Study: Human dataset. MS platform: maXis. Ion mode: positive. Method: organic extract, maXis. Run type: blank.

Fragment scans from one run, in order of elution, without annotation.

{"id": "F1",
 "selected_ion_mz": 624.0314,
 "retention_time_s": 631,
 "mz": [331.9524, 393.9703, 413.9790, 415.9715, 455.9856, 475.9930, 477.9883, 540.0049, 558.0153, 622.0294, 624.0314],
 "RelativeIntensity": [3, 3, 3, 3, 3, 3, 6, 13, 5, 100, 3]}

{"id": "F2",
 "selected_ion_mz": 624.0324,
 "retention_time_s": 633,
 "mz": [393.9699, 413.9763, 415.9710, 455.9868, 475.9912, 477.9890, 540.0049, 541.0075, 558.0147, 622.0288, 624.0315],
 "RelativeIntensity": [3, 3, 2, 3, 4, 6, 15, 3, 4, 100, 3]}

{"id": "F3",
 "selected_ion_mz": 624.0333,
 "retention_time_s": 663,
 "mz": [331.9534, 393.9695, 413.9759, 415.9713, 455.9857, 475.9924, 477.9875, 540.0052, 541.0090, 558.0162, 622.0285, 624.0342],
 "RelativeIntensity": [2, 4, 4, 2, 3, 4, 6, 14, 3, 5, 100, 3]}

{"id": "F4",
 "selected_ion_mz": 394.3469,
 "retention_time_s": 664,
 "mz": [115.9641, 116.9875, 126.9660, 126.9892, 127.0206, 133.9753, 134.0977, 135.1000, 138.9794, 140.0453, 141.8624, 150.0263, 152.9917, 158.9969, 165.0186, 170.9948, 172.9872, 173.0067, 175.0086, 184.9885, 185.0093, 187.0066, 189.0036, 199.0095, 201.0167, 207.0644, 213.0379, 261.0659, 265.1122, 277.1379, 313.1687, 314.1710, 327.2236, 340.1494, 350.1866, 394.3466],
 "RelativeIntensity": [11, 12, 18, 11, 10, 11, 17, 10, 9, 10, 9, 10, 9, 10, 10, 23, 22, 14, 10, 15, 16, 11, 21, 11, 10, 10, 9, 9, 11, 12, 17, 12, 10, 11, 10, 100]}

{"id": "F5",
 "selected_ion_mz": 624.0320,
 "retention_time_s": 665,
 "mz": [331.9537, 393.9707, 413.9749, 415.9726, 455.9871, 475.9939, 477.9891, 540.0056, 558.0135, 622.0285, 624.0333],
 "RelativeIntensity": [3, 4, 3, 2, 3, 4, 7, 14, 4, 100, 3]}

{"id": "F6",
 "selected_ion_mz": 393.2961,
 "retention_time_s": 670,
 "mz": [70.0561, 98.9582, 116.9845, 121.0253, 122.9715, 134.0966, 139.0051, 140.9880, 142.0282, 146.0142, 149.0231, 149.0855, 150.0282, 151.0237, 152.9995, 157.0184, 165.0233, 167.0350, 170.9918, 171.9845, 172.1175, 173.0275, 174.9906, 175.9960, 184.9869, 185.0077, 185.8964, 189.0059, 192.8716, 209.0805, 217.1964, 221.0864, 269.1013, 298.9732, 322.2544, 391.2874],
 "RelativeIntensity": [4, 3, 4, 6, 3, 15, 3, 3, 3, 3, 100, 3, 14, 5, 4, 4, 4, 6, 4, 3, 4, 3, 5, 3, 3, 5, 3, 3, 3, 5, 3, 3, 3, 4, 3, 4]}

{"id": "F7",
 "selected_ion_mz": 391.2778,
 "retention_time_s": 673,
 "mz": [44.9584, 88.8670, 93.0700, 111.0432, 112.9617, 124.0751, 134.0961, 143.0997, 149.0208, 150.0258, 150.9980, 167.0325, 168.0359, 174.9887, 191.9105, 207.8900, 213.0431, 228.8809, 229.0673, 234.0855, 245.0748, 264.9448, 279.1561, 287.1500, 287.8915, 295.7932, 297.1862, 301.7922, 336.1768, 343.1923, 347.1882, 349.1763, 351.1886, 353.1731, 370.2251, 389.3427],
 "RelativeIntensity": [7, 4, 4, 6, 4, 4, 3, 4, 100, 14, 4, 4, 4, 5, 4, 3, 4, 4, 4, 5, 4, 4, 5, 8, 3, 4, 5, 4, 5, 5, 6, 4, 5, 5, 6, 6]}

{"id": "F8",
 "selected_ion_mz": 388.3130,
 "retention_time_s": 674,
 "mz": [100.9666, 103.0646, 115.9602, 121.0259, 130.9520, 148.8828, 149.0211, 150.0201, 155.9996, 166.0961, 169.0319, 184.8880, 190.8957, 207.9874, 210.8813, 238.8846, 245.1899, 274.1868, 276.8329, 284.9413, 302.1376, 307.8898, 327.2171, 331.1879, 332.2269, 340.3444, 356.2091, 373.2258, 379.2714, 386.2245, 386.3221, 386.3612],
 "RelativeIntensity": [8, 10, 12, 22, 7, 6, 100, 10, 10, 8, 6, 9, 8, 9, 7, 8, 8, 9, 13, 9, 8, 7, 8, 7, 8, 5, 9, 7, 7, 8, 11, 10]}

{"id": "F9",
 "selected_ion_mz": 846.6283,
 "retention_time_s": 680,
 "mz": [95.0886, 104.1086, 123.1273, 127.1565, 151.1525, 166.0636, 171.1118, 184.0758, 184.1114, 184.8917, 185.0773, 186.0802, 212.1518, 230.1291, 230.1623, 239.1168, 252.8420, 265.2593, 306.8923, 311.2640, 339.2932, 352.2789, 353.2923, 361.1743, 400.1214, 461.1187, 471.1350, 506.1449, 539.8062, 659.6016, 661.6163, 662.6183, 662.7366, 663.6116, 691.3473, 711.4302],
 "RelativeIntensity": [9, 10, 12, 9, 21, 9, 10, 100, 10, 10, 17, 10, 9, 10, 10, 10, 10, 18, 9, 9, 11, 20, 10, 12, 11, 10, 10, 11, 9, 12, 45, 41, 11, 15, 9, 10]}

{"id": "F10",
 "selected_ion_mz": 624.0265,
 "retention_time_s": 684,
 "mz": [331.9496, 351.9553, 393.9651, 413.9721, 415.9682, 455.9810, 475.9877, 477.9829, 539.9993, 541.0020, 558.0087, 622.0223, 624.0257],
 "RelativeIntensity": [2, 2, 4, 3, 2, 4, 4, 6, 16, 2, 5, 100, 3]}

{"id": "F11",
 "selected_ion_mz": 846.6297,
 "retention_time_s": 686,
 "mz": [110.1068, 123.1272, 136.0763, 141.1238, 142.1671, 158.9660, 165.1681, 167.1744, 172.1585, 176.1483, 184.0766, 185.0746, 186.0785, 209.1369, 230.1501, 263.2372, 265.2564, 278.2821, 353.2831, 363.1335, 394.7634, 397.3677, 443.0471, 461.3104, 477.3448, 502.3238, 505.3041, 548.2997, 599.5110, 605.5466, 659.6000, 660.5989, 661.6140, 662.6163, 663.6315, 704.6722],
 "RelativeIntensity": [7, 8, 7, 8, 8, 9, 7, 8, 8, 8, 100, 12, 7, 7, 10, 8, 8, 7, 15, 9, 8, 10, 9, 7, 12, 8, 7, 8, 7, 7, 7, 12, 75, 18, 12, 11]}

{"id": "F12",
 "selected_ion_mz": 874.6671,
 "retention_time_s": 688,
 "mz": [93.0745, 109.1038, 135.1239, 140.0692, 166.1598, 184.0747, 185.0934, 245.2281, 265.2572, 266.2569, 293.2261, 339.2946, 342.3226, 351.3720, 352.2892, 373.8435, 402.2071, 404.9144, 421.3045, 425.4084, 426.3989, 438.3942, 469.3846, 541.3036, 549.4271, 671.2178, 685.6056, 687.6354, 689.6562, 689.7562, 690.6604, 691.6623, 696.8992, 725.9146, 851.5790, 872.7276],
 "RelativeIntensity": [6, 6, 5, 5, 5, 28, 6, 6, 18, 9, 6, 9, 5, 5, 12, 5, 5, 5, 5, 8, 9, 6, 5, 5, 7, 5, 6, 13, 100, 8, 26, 19, 5, 7, 5, 6]}

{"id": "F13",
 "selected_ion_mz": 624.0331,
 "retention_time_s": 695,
 "mz": [331.9542, 351.9601, 393.9683, 413.9756, 415.9712, 455.9873, 475.9933, 477.9880, 540.0056, 541.0110, 558.0167, 622.0297, 624.0327],
 "RelativeIntensity": [3, 2, 5, 3, 3, 3, 4, 7, 14, 3, 5, 100, 3]}

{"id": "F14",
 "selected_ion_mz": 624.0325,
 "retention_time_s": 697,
 "mz": [393.9694, 413.9748, 415.9713, 455.9871, 475.9926, 477.9887, 540.0064, 558.0179, 622.0287, 624.0323],
 "RelativeIntensity": [4, 2, 2, 3, 3, 6, 15, 4, 100, 3]}

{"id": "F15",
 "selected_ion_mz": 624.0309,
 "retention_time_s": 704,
 "mz": [331.9524, 393.9687, 455.9844, 475.9916, 477.9866, 540.0032, 558.0142, 622.0267, 624.0336],
 "RelativeIntensity": [2, 4, 3, 3, 6, 13, 4, 100, 2]}

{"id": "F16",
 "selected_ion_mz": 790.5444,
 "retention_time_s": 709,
 "mz": [111.1136, 121.0996, 146.9307, 147.0488, 149.0538, 150.1283, 180.0000, 182.9563, 184.0699, 184.0933, 187.1447, 229.0774, 247.2351, 265.2512, 266.2509, 313.0602, 339.2859, 340.2864, 352.2835, 370.3327, 429.9288, 444.2865, 452.0417, 561.2381, 569.1349, 603.5214, 605.3682, 605.5383, 606.5392, 634.3817, 647.6093, 647.6675, 648.6544, 761.4549, 788.6248, 788.7362],
 "RelativeIntensity": [10, 9, 8, 8, 9, 9, 10, 8, 100, 18, 9, 8, 9, 12, 8, 9, 11, 9, 15, 9, 10, 10, 9, 9, 10, 20, 11, 71, 32, 8, 14, 9, 8, 8, 11, 11]}

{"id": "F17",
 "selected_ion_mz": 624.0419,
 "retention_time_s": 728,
 "mz": [329.9663, 331.9582, 393.9772, 413.9833, 415.9799, 455.9956, 457.9881, 475.9998, 477.9952, 540.0134, 541.0172, 558.0249, 622.0387, 624.0418],
 "RelativeIntensity": [2, 4, 5, 3, 2, 2, 2, 4, 7, 15, 3, 6, 100, 3]}

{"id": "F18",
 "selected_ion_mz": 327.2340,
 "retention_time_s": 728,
 "mz": [97.0980, 98.9776, 99.9728, 109.1022, 115.9674, 126.9666, 163.1545, 165.1134, 175.0088, 186.2275, 186.8746, 192.8778, 193.1896, 202.8749, 212.8794, 215.8948, 216.8954, 217.8813, 220.8691, 227.8772, 230.8952, 231.9007, 232.8582, 233.9047, 234.1947, 235.8952, 235.9166, 244.8911, 245.8844, 251.1141, 251.9085, 255.0828, 261.8961, 271.2655, 285.2735, 327.2342],
 "RelativeIntensity": [10, 8, 10, 9, 9, 9, 11, 11, 8, 10, 9, 9, 8, 12, 8, 13, 9, 10, 10, 10, 12, 8, 8, 8, 10, 11, 9, 9, 15, 9, 21, 8, 8, 11, 10, 100]}

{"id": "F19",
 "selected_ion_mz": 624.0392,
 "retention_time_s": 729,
 "mz": [331.9575, 393.9752, 413.9813, 415.9761, 455.9913, 475.9978, 477.9938, 540.0124, 558.0220, 622.0364, 624.0428],
 "RelativeIntensity": [3, 3, 3, 4, 4, 4, 7, 14, 4, 100, 3]}

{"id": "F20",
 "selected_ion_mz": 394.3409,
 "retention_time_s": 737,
 "mz": [106.0610, 116.9409, 116.9796, 119.0678, 134.0957, 136.1205, 141.0012, 146.9349, 149.0239, 158.9945, 160.0179, 172.9914, 173.0157, 185.0076, 187.0029, 191.0001, 194.1703, 201.0241, 205.2082, 210.1264, 227.1618, 254.1353, 276.7497, 284.2895, 298.0823, 302.2389, 308.2747, 308.8284, 315.2343, 322.2001, 322.2486, 323.2586, 333.3413, 349.1917, 349.2406, 394.3444],
 "RelativeIntensity": [4, 4, 4, 4, 20, 5, 4, 5, 5, 7, 4, 5, 5, 4, 4, 5, 4, 5, 5, 4, 4, 4, 4, 5, 4, 4, 5, 6, 4, 5, 6, 9, 4, 4, 4, 100]}

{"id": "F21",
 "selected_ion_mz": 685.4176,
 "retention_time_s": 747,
 "mz": [105.0686, 124.9984, 134.0550, 184.0701, 184.8875, 185.0665, 186.0765, 215.1020, 219.0968, 233.1920, 235.1173, 241.1353, 246.9263, 285.8002, 288.1269, 292.2885, 298.2701, 311.3200, 316.2737, 323.2228, 340.9596, 389.3033, 393.2864, 402.1141, 417.0947, 440.2711, 504.9433, 551.5396, 560.8494, 601.5026, 609.4015, 632.3822, 633.2272, 682.5142, 683.4232, 685.4139],
 "RelativeIntensity": [10, 11, 12, 22, 9, 9, 8, 12, 12, 11, 11, 9, 10, 11, 13, 9, 15, 10, 16, 8, 12, 12, 9, 8, 8, 8, 10, 11, 8, 15, 11, 9, 8, 8, 21, 100]}

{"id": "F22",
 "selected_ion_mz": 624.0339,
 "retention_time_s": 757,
 "mz": [331.9545, 393.9699, 413.9745, 415.9702, 455.9881, 475.9941, 477.9886, 540.0066, 558.0154, 622.0292, 624.0317],
 "RelativeIntensity": [3, 3, 3, 4, 3, 5, 6, 15, 5, 100, 2]}

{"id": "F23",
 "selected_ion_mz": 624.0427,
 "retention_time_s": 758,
 "mz": [393.9751, 413.9839, 455.9952, 475.9992, 477.9961, 540.0133, 541.0165, 558.0225, 622.0382, 624.0417],
 "RelativeIntensity": [3, 2, 3, 4, 5, 15, 2, 4, 100, 3]}

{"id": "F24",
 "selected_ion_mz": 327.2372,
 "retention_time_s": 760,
 "mz": [102.0976, 115.9683, 124.0908, 131.1066, 136.0782, 149.0722, 150.9859, 157.9099, 164.9993, 180.0396, 183.0581, 184.9861, 186.1071, 186.2264, 189.1675, 192.8791, 193.0393, 215.8995, 224.8675, 228.8855, 230.1473, 230.8665, 233.9047, 234.2545, 235.8972, 237.9051, 243.8801, 245.8864, 256.2746, 276.2504, 283.2487, 284.2935, 285.1479, 285.2831, 324.8340, 327.2376],
 "RelativeIntensity": [7, 7, 7, 6, 7, 7, 6, 8, 6, 6, 6, 6, 8, 9, 8, 6, 8, 9, 8, 6, 7, 6, 20, 10, 6, 6, 7, 6, 7, 8, 7, 6, 5, 6, 8, 100]}

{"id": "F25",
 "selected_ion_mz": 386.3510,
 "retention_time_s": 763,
 "mz": [97.0638, 109.1034, 114.0925, 123.0829, 133.1059, 156.1417, 184.1709, 184.8980, 186.0451, 186.1536, 191.1195, 230.1689, 239.0836, 245.1799, 253.1937, 254.2322, 283.2928, 285.1695, 286.2649, 303.8022, 314.0737, 315.1846, 316.6962, 321.3261, 324.3333, 329.1805, 339.1620, 343.1971, 345.2476, 352.0323, 370.3232, 371.3273, 372.3295, 378.2133, 383.4384, 386.3509],
 "RelativeIntensity": [6, 8, 10, 10, 10, 8, 6, 7, 7, 10, 8, 8, 9, 8, 7, 7, 6, 9, 12, 8, 8, 7, 8, 16, 7, 6, 8, 9, 7, 7, 8, 14, 7, 8, 7, 100]}

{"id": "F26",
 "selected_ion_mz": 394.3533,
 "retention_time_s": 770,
 "mz": [89.0687, 98.9764, 107.0881, 109.1051, 134.0998, 135.9738, 141.0303, 147.9505, 148.0859, 158.9631, 163.1507, 164.0863, 165.0503, 167.0393, 177.1705, 183.0365, 184.9887, 188.0345, 199.0283, 206.1293, 213.0355, 214.1061, 217.0581, 221.9853, 263.1704, 265.2580, 278.1664, 279.1453, 302.1855, 324.2599, 329.2553, 333.1804, 338.2904, 338.3449, 352.2700, 394.3547],
 "RelativeIntensity": [10, 12, 7, 10, 15, 6, 10, 7, 8, 6, 6, 9, 9, 8, 7, 9, 7, 9, 7, 8, 8, 8, 7, 6, 6, 7, 8, 7, 9, 10, 7, 10, 8, 10, 8, 100]}

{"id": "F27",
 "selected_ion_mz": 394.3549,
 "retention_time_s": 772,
 "mz": [46.0420, 115.9662, 116.9852, 118.0886, 122.8997, 126.9767, 133.0919, 134.0979, 134.1304, 148.0885, 148.9921, 149.0237, 149.1401, 158.9632, 164.9891, 169.0350, 173.1037, 174.9945, 181.0867, 191.0669, 199.0269, 205.1403, 217.0348, 226.0554, 235.1041, 239.2060, 251.9201, 279.0658, 282.2360, 286.2306, 287.1494, 304.2417, 324.2682, 349.2408, 351.1332, 394.3558],
 "RelativeIntensity": [9, 9, 9, 9, 8, 7, 11, 13, 10, 9, 7, 8, 9, 7, 8, 9, 8, 6, 8, 12, 8, 8, 6, 8, 7, 7, 9, 7, 10, 7, 7, 9, 13, 8, 8, 100]}

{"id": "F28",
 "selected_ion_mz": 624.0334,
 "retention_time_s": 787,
 "mz": [331.9532, 393.9695, 413.9757, 415.9706, 455.9864, 475.9935, 477.9887, 540.0061, 558.0140, 622.0285, 624.0325],
 "RelativeIntensity": [2, 4, 2, 2, 3, 3, 5, 14, 4, 100, 3]}

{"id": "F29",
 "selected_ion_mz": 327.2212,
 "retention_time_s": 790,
 "mz": [126.9662, 139.1121, 145.0972, 165.1073, 186.2160, 193.0412, 194.9626, 210.2121, 210.8725, 212.0982, 215.8916, 216.8778, 217.8804, 221.1021, 222.8620, 226.0984, 230.8515, 232.8521, 233.8998, 234.9010, 255.1427, 256.2555, 256.8792, 268.1147, 269.1148, 270.0842, 271.1979, 275.1548, 282.2660, 283.1952, 285.1721, 310.3037, 325.1053, 325.2045, 325.3311, 327.2209],
 "RelativeIntensity": [6, 9, 6, 10, 10, 6, 7, 6, 5, 6, 8, 8, 5, 6, 5, 6, 8, 5, 5, 5, 5, 10, 6, 7, 6, 5, 7, 6, 11, 5, 5, 6, 6, 13, 5, 100]}

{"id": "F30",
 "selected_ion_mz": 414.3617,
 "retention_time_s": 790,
 "mz": [103.1196, 116.0522, 136.1042, 164.1092, 165.1051, 172.1162, 179.0935, 183.0359, 193.0936, 207.0939, 207.1283, 213.0691, 231.0902, 260.0685, 261.1466, 274.1830, 279.9465, 282.9543, 289.1501, 299.1830, 302.2854, 317.8456, 325.0443, 329.1678, 333.1975, 334.1888, 366.1959, 367.1741, 375.2393, 386.3245, 398.3205, 411.3058, 411.4612, 412.3127, 412.4698, 414.3627],
 "RelativeIntensity": [6, 14, 5, 4, 4, 5, 3, 3, 4, 3, 3, 4, 4, 5, 3, 4, 3, 4, 4, 3, 3, 4, 3, 3, 3, 3, 4, 3, 4, 3, 3, 3, 4, 3, 3, 100]}

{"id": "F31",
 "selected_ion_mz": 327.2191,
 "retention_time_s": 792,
 "mz": [100.9507, 107.9689, 115.9679, 124.0816, 126.9611, 132.9818, 134.9673, 148.0759, 148.1267, 167.9477, 184.2041, 184.9683, 185.1252, 186.2212, 203.8903, 208.9536, 215.8889, 217.8824, 218.1847, 220.8617, 233.8942, 234.8512, 238.8698, 245.0733, 253.1768, 256.2599, 256.8748, 258.8570, 261.8910, 270.2267, 271.2013, 284.2854, 285.2145, 305.1974, 325.2052, 327.2194],
 "RelativeIntensity": [10, 9, 16, 9, 11, 10, 10, 12, 11, 9, 11, 12, 9, 13, 10, 10, 14, 12, 10, 9, 10, 11, 11, 9, 9, 12, 10, 9, 11, 9, 11, 21, 12, 9, 36, 100]}

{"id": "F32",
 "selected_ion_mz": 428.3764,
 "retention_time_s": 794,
 "mz": [121.0646, 135.0736, 158.9556, 166.0700, 176.9816, 177.0160, 181.8994, 186.8792, 215.0924, 233.0666, 247.1752, 254.2375, 257.1107, 257.9369, 258.1732, 276.8207, 282.2214, 287.0133, 288.1156, 290.2417, 293.1976, 295.1112, 303.6854, 315.1039, 321.1450, 326.8409, 327.2147, 343.1786, 356.2813, 381.3188, 388.1730, 394.8517, 412.3568, 413.3463, 426.3545, 428.3763],
 "RelativeIntensity": [8, 7, 11, 5, 6, 6, 8, 7, 8, 7, 11, 8, 9, 7, 7, 5, 5, 7, 6, 5, 8, 6, 5, 5, 9, 6, 6, 6, 7, 6, 7, 6, 6, 5, 11, 100]}

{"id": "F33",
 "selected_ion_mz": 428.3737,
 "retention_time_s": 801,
 "mz": [50.9338, 158.9596, 167.0983, 176.9705, 195.0500, 213.0646, 221.0769, 226.9944, 227.1142, 255.0519, 296.1938, 302.1346, 305.1306, 308.9619, 315.1770, 327.2245, 328.0628, 339.7104, 343.2034, 354.1674, 357.9706, 369.2400, 372.3160, 381.2207, 392.4090, 426.2673, 426.3617, 428.3758],
 "RelativeIntensity": [7, 5, 5, 5, 5, 5, 3, 5, 4, 3, 4, 4, 5, 5, 4, 3, 4, 3, 4, 5, 4, 6, 4, 6, 4, 4, 4, 100]}

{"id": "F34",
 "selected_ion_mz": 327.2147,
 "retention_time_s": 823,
 "mz": [75.9072, 116.0505, 131.0773, 154.1207, 158.9571, 162.0374, 163.9508, 165.1098, 186.2143, 189.0019, 189.1057, 192.0225, 192.8635, 208.8787, 211.8742, 215.8770, 219.8671, 235.8907, 236.8809, 237.1532, 243.8787, 244.8613, 245.8670, 251.2349, 256.2502, 261.1095, 261.8777, 265.1528, 271.0828, 284.1841, 299.0880, 300.0375, 311.1387, 311.9457, 325.2009, 327.2146],
 "RelativeIntensity": [6, 8, 7, 7, 11, 7, 5, 8, 16, 6, 5, 7, 5, 6, 7, 13, 8, 7, 6, 5, 5, 6, 5, 6, 4, 8, 8, 5, 5, 5, 7, 6, 5, 6, 15, 100]}

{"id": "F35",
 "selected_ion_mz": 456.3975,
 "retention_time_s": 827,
 "mz": [126.9676, 134.9971, 151.1169, 159.1349, 162.8955, 184.8838, 243.9652, 245.2211, 250.1417, 252.9538, 255.0493, 256.0486, 269.0856, 304.7854, 319.0228, 319.0761, 320.1670, 320.9322, 321.2242, 322.0263, 322.2296, 343.2089, 346.2239, 413.2534, 440.3566, 441.3719, 453.2338, 453.7460, 454.3093, 454.3432, 456.3965],
 "RelativeIntensity": [5, 5, 6, 4, 4, 6, 5, 6, 6, 6, 5, 6, 5, 4, 5, 4, 6, 4, 4, 4, 5, 5, 4, 4, 5, 7, 4, 6, 5, 7, 100]}

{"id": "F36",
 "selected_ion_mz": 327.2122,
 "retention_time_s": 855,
 "mz": [115.9578, 116.0669, 116.9655, 125.0863, 131.0765, 156.0803, 158.9510, 158.9868, 178.1247, 185.1998, 186.2146, 187.2124, 192.8851, 202.8634, 211.0289, 211.8729, 215.8819, 217.8837, 220.8631, 229.0894, 230.8649, 235.1480, 242.8656, 243.8779, 244.8674, 261.0854, 263.8871, 278.1862, 279.9760, 282.1921, 285.0508, 312.0912, 312.2141, 325.1653, 325.2014, 327.2124],
 "RelativeIntensity": [12, 15, 20, 10, 10, 9, 23, 12, 12, 11, 22, 12, 11, 9, 11, 10, 19, 12, 10, 15, 14, 11, 11, 11, 12, 10, 16, 9, 10, 15, 10, 9, 9, 18, 22, 100]}

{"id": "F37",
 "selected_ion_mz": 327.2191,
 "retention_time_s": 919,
 "mz": [94.9761, 115.9577, 116.0476, 116.9637, 145.0938, 158.9590, 162.9844, 165.1639, 184.9813, 186.2119, 191.0207, 202.8672, 204.8587, 210.8768, 211.1077, 214.8818, 215.8853, 216.8879, 217.8804, 218.8746, 222.8507, 232.8506, 233.8930, 235.8915, 241.2539, 243.8728, 245.8732, 246.8776, 253.1444, 263.8884, 279.0837, 281.8900, 285.1834, 310.3400, 325.2010, 327.2194],
 "RelativeIntensity": [8, 10, 7, 8, 11, 11, 9, 8, 8, 18, 8, 13, 9, 7, 8, 10, 8, 7, 7, 8, 9, 8, 9, 7, 8, 14, 16, 10, 7, 11, 10, 8, 7, 9, 17, 100]}

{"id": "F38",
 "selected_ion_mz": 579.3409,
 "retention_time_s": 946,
 "mz": [129.9815, 138.0296, 145.0191, 147.0128, 158.1108, 175.0767, 183.0667, 184.9812, 195.0943, 203.0929, 213.0646, 241.0257, 245.1040, 248.9874, 271.1519, 320.0095, 327.2249, 343.2383, 357.1862, 359.2327, 408.9374, 441.1418, 443.1439, 443.2569, 446.0610, 515.2404, 576.1609, 577.4165, 577.5261, 579.3391],
 "RelativeIntensity": [17, 15, 13, 14, 15, 16, 16, 12, 14, 12, 11, 12, 10, 11, 13, 7, 19, 11, 26, 13, 10, 8, 9, 7, 8, 7, 10, 9, 8, 100]}

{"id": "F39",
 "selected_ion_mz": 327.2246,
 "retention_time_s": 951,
 "mz": [57.0254, 115.9618, 116.9829, 117.9589, 149.0957, 155.0024, 158.9602, 176.8545, 184.2229, 186.2224, 192.8744, 193.0071, 195.8759, 202.8615, 204.8593, 210.1334, 213.1669, 217.8872, 219.9059, 221.1279, 223.8586, 229.8944, 230.8767, 232.8621, 233.8955, 235.8961, 238.8722, 240.8691, 243.8800, 253.9084, 261.8994, 279.7430, 299.1928, 309.1628, 325.2115, 327.2240],
 "RelativeIntensity": [9, 12, 11, 12, 12, 10, 13, 11, 9, 12, 10, 10, 9, 9, 11, 9, 12, 10, 11, 19, 9, 11, 23, 21, 20, 17, 14, 10, 16, 12, 12, 13, 11, 10, 17, 100]}

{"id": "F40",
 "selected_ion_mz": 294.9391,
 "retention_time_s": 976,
 "mz": [104.0467, 107.0616, 107.0979, 110.0557, 112.0667, 115.9627, 124.0898, 131.0648, 132.0650, 145.0786, 149.0705, 155.0566, 157.0594, 158.9623, 158.9896, 171.0815, 172.0868, 173.0904, 181.0002, 186.0999, 187.1019, 196.0850, 199.1007, 212.1090, 213.1136, 214.0153, 214.0985, 221.1015, 227.9548, 231.1190, 235.1839, 252.2392, 254.1399, 254.9995, 255.1363, 293.2155],
 "RelativeIntensity": [10, 11, 10, 12, 13, 11, 11, 11, 19, 23, 13, 12, 12, 34, 10, 10, 100, 14, 11, 11, 10, 10, 12, 11, 43, 11, 16, 10, 15, 11, 10, 16, 52, 10, 18, 11]}
